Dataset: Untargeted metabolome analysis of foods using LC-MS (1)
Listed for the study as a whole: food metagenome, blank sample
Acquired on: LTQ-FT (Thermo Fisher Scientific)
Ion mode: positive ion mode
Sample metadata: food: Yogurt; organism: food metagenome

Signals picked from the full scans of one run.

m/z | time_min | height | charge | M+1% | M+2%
1135.814 | 38.00 | 4.7e5 | 2 | 72 | -
1135.567 | 38.00 | 4.0e5 | 2 | 102 | -
659.326 | 38.00 | 3.8e5 | 3 | 126 | -
931.487 | 38.08 | 1.8e6 | 2 | 77 | -
931.236 | 38.08 | 9.3e5 | 1 | 90 | -
978.759 | 38.08 | 4.0e5 | - | - | -
978.508 | 38.08 | 3.6e5 | 2 | 79 | -
736.573 | 38.17 | 9.3e5 | - | - | -
736.372 | 38.17 | 8.2e5 | - | - | -
920.464 | 38.17 | 3.7e5 | - | - | -
377.146 | 38.25 | 6.6e5 | - | - | -
820.444 | 38.25 | 4.5e5 | - | - | -
1168.801 | 38.34 | 1.3e6 | - | - | -
1168.371 | 38.34 | 1.1e6 | - | - | -
880.964 | 38.34 | 9.4e5 | 2 | 100 | -
585.326 | 38.34 | 6.1e5 | 1 | 30 | -
935.060 | 38.34 | 4.2e5 | - | - | -
935.258 | 38.34 | 3.5e5 | - | - | -
934.858 | 38.34 | 3.4e5 | 1 | 21 | -
587.644 | 38.42 | 5.2e6 | 3 | 99 | -
707.137 | 38.42 | 1.7e6 | 2 | 49 | -
1168.576 | 38.42 | 1.5e6 | - | - | -
706.886 | 38.42 | 1.1e6 | 2 | 127 | -
1007.727 | 38.42 | 1.0e6 | - | - | -
1007.477 | 38.42 | 9.3e5 | 2 | 81 | -
653.363 | 38.42 | 6.7e5 | - | - | -
653.614 | 38.42 | 4.9e5 | - | - | -
1007.227 | 38.42 | 4.4e5 | 1 | 92 | -
942.848 | 38.42 | 3.8e5 | - | - | -
582.630 | 38.57 | 1.1e6 | 3 | 109 | -
991.497 | 38.65 | 1.7e6 | 1 | 51 | -
496.252 | 38.65 | 7.9e5 | 2 | 50 | -
777.435 | 38.65 | 7.8e5 | 2 | 60 | -
777.686 | 38.65 | 7.7e5 | - | - | -
521.717 | 38.65 | 4.7e5 | 2 | 52 | -
777.186 | 38.65 | 4.2e5 | - | - | -
648.347 | 38.73 | 5.4e5 | 2 | 68 | -
573.289 | 38.73 | 4.0e5 | 3 | 97 | -
367.709 | 38.73 | 4.0e5 | - | - | -
859.432 | 38.73 | 3.4e5 | 2 | 75 | -
